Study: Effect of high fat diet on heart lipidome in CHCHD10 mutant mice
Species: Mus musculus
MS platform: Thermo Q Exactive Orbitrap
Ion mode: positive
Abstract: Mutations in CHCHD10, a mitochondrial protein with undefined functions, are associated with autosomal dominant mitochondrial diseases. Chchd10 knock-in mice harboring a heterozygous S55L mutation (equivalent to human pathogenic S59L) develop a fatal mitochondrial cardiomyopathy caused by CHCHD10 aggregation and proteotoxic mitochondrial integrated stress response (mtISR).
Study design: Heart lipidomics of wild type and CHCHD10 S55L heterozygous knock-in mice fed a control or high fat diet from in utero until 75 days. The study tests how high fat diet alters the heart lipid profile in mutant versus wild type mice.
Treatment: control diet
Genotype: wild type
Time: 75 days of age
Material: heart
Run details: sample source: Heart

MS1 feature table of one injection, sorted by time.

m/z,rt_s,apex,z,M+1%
643.3156,343,2.3e5,1,44
596.3696,344,3.7e6,1,36
618.3516,344,4.0e5,1,34
493.2913,344,2.7e5,-,-
664.4285,345,2.3e5,1,34
590.4251,347,2.3e5,1,54
1013.5294,347,2.2e5,1,53
467.2759,348,4.1e6,1,26
313.2728,348,3.7e6,1,23
507.2685,348,3.4e6,1,24
424.3410,348,2.5e6,1,27
449.2651,348,1.9e6,1,30
529.2504,348,1.1e6,1,25
515.3829,348,6.1e5,1,33
523.2429,348,4.1e5,1,26
991.5468,348,2.8e5,1,36
545.2243,348,2.5e5,-,-
530.3442,348,2.4e5,1,50
508.3388,349,2.7e6,1,28
302.3046,350,1.6e6,1,19
284.2940,350,3.7e5,1,22
598.3490,350,2.4e5,1,32
546.3974,350,2.3e5,1,29
504.3076,351,4.7e5,1,36
712.5190,351,3.2e5,1,34
299.3050,351,2.4e5,-,-
387.2884,352,8.7e5,1,24
572.2712,352,7.7e5,1,31
566.2639,352,4.7e5,1,36
468.3883,352,2.2e5,-,-
402.3571,352,2.2e5,1,29
1055.6066,352,2.2e5,-,-
550.2893,354,3.1e6,1,34
393.2965,354,2.2e5,-,-
372.3463,354,2.2e5,-,-
342.3359,355,7.5e5,1,23
476.3726,355,5.6e5,1,31
511.3022,355,4.3e5,1,33
668.4929,355,3.5e5,1,33
493.2918,355,2.9e5,1,33
512.4149,355,2.8e5,-,-
702.5344,355,2.4e5,-,-
534.2946,356,2.4e6,1,32
270.3148,356,5.1e5,1,19
603.2980,356,3.8e5,1,23
614.4822,356,3.2e5,-,-
586.3075,356,3.0e5,-,-
478.3277,356,2.8e5,-,-
450.3567,357,4.0e5,1,31
624.4664,358,3.3e5,1,35
475.2962,358,3.0e5,1,33
256.2992,360,7.2e5,1,22
506.3595,360,3.9e5,1,28
612.3643,360,2.7e5,-,-
420.3312,360,2.5e5,-,-
594.3518,361,9.1e5,1,34
368.3514,362,1.9e6,1,25
526.4300,362,3.2e5,-,-
610.3263,362,2.7e5,1,38
556.3024,362,2.4e5,-,-
438.3778,362,2.4e5,-,-
360.3615,362,2.2e5,-,-
580.4409,363,2.9e5,1,51
688.5191,363,2.8e5,-,-
444.3670,364,3.9e6,-,-
551.3799,364,1.6e6,1,34
629.3138,364,8.5e5,1,23
612.3236,364,7.9e5,1,30
567.3538,364,6.5e5,-,-
570.4555,364,3.7e5,1,28
482.4042,364,3.5e5,-,-
664.2941,364,3.2e5,-,-
642.3121,364,2.5e5,-,-
1065.6821,366,1.6e6,1,59
528.3916,366,1.3e6,-,-
606.3064,366,3.4e5,-,-
414.3566,366,2.2e5,-,-
1043.7005,367,3.2e6,1,60
504.3433,367,1.0e6,-,-
1055.6404,368,1.4e6,-,-
445.3703,368,1.3e6,-,-
462.2969,368,1.1e6,-,-
651.4433,368,8.7e5,-,-
391.2831,368,8.5e5,-,-
1056.6445,369,1.5e6,-,-
1026.6578,369,1.1e6,2,126
580.3593,369,9.7e5,-,-
659.2491,369,3.7e5,-,-
765.9853,370,3.7e6,2,87
1014.1525,370,3.3e6,-,-
479.3304,370,2.5e6,-,-
770.9625,370,1.1e6,-,-
1002.6556,370,9.4e5,-,-
638.2780,370,2.7e5,-,-
515.3120,371,1.6e6,2,81
580.2911,371,1.2e6,-,-
1018.1278,371,1.1e6,2,159
594.3739,371,4.0e5,-,-
586.3072,372,1.6e6,-,-
1098.6282,372,1.2e6,-,-
